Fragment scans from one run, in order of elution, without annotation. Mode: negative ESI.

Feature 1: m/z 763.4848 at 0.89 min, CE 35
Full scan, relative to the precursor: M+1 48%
Vs (above 50% of base peak): 59.0149
W (below 5%): 59.0739, 60.0174

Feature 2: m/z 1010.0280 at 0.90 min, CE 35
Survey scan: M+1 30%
Vs (above 50% of base peak): 89.0251
M (5-20%): 805.9839
W (below 5%): 89.0986, 90.0272, 980.0106

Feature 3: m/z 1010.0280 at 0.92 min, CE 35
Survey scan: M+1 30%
Vs (above 50% of base peak): 89.0247
M (5-20%): 805.9841
W (below 5%): 89.1025, 980.0076

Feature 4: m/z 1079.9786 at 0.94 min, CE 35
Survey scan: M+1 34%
Vs (above 50% of base peak): 100.9333, 158.9741
M (5-20%): 100.9917, 101.9332, 158.9380, 159.9747, 160.9740, 980.0160
W (below 5%): 59.0172, 101.0117, 102.9400, 118.9895, 119.0357, 159.0553, 159.1012, 423.0058, 738.7384, 753.1854

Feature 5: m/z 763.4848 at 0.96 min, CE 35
Vs (above 50% of base peak): 59.0143
M (5-20%): 116.9713, 120.9936, 141.0197, 154.9686, 217.0030, 219.1721, 435.8927, 526.2979
W (below 5%): 61.9850, 116.9886, 121.0336, 141.0552, 141.0977, 201.1385, 237.1315, 255.2265, 707.3133

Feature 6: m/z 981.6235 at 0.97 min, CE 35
Vs (above 50% of base peak): 806.9870
S (20-50%): 805.9838
M (5-20%): 59.0143, 807.9890

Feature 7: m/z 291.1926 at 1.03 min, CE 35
Vs (above 50% of base peak): 59.0137, 79.9571, 220.1478, 221.1537
S (20-50%): 68.9966, 96.9609, 205.1233
M (5-20%): 71.0117, 81.9535, 119.0362, 130.0894, 141.0166, 148.0538, 177.0915, 178.0923, 192.1129, 221.2644, 222.1603

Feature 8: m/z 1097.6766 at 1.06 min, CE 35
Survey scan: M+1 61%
Vs (above 50% of base peak): 504.3084
S (20-50%): 505.3117
M (5-20%): 279.2308, 506.3119, 578.3429, 579.3469
W (below 5%): 528.3063

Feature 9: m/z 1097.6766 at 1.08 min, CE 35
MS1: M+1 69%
Vs (above 50% of base peak): 504.3069
S (20-50%): 505.3115
M (5-20%): 279.2345, 480.3090, 528.3066, 578.3436, 579.3503
W (below 5%): 481.3055, 506.3160, 529.3119

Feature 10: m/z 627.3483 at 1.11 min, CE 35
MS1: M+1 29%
Vs (above 50% of base peak): 59.0148, 284.2495, 328.2336, 329.2474
S (20-50%): 224.0714, 225.0717, 242.0800, 283.2415, 327.2341
M (5-20%): 78.9602, 141.0154, 168.0426, 217.0052, 284.3407, 285.2562, 330.2552, 553.3194, 554.3224

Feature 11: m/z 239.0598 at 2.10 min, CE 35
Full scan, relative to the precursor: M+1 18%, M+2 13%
Vs (above 50% of base peak): 74.9914
S (20-50%): 59.0148, 149.0108, 223.0286
M (5-20%): 59.9693, 76.9907, 91.0202, 119.0338, 150.9999, 206.9980, 224.0264
W (below 5%): 75.0599, 75.0841, 75.9926, 91.0414, 141.0186, 150.0109, 223.0780

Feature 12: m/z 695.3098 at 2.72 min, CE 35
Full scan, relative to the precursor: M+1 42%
Vs (above 50% of base peak): 59.0145, 695.3102
M (5-20%): 59.0596, 61.9893, 141.0181, 154.9262, 216.9977, 217.1254, 374.9952
W (below 5%): 78.9566, 112.9855, 205.1534, 653.3104, 654.3615

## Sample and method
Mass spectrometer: Agilent 6530 QTOF
Method: lipidomics, negative mode, reversed phase C18, Agilent 6530 QTOF
Run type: pooled QC
Run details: sample source: Serum; material: Blood (serum); chromatography: Reversed phase; Agilent ZORBAX Eclipse Plus C18 (50 x 2.1mm,1.8um)
Data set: A multi-omic census reveals obesity-associated microRNA miR-let-7 as novel instigator of adipose mitochondrial dysfunction and of intergenerational metabolic decline.
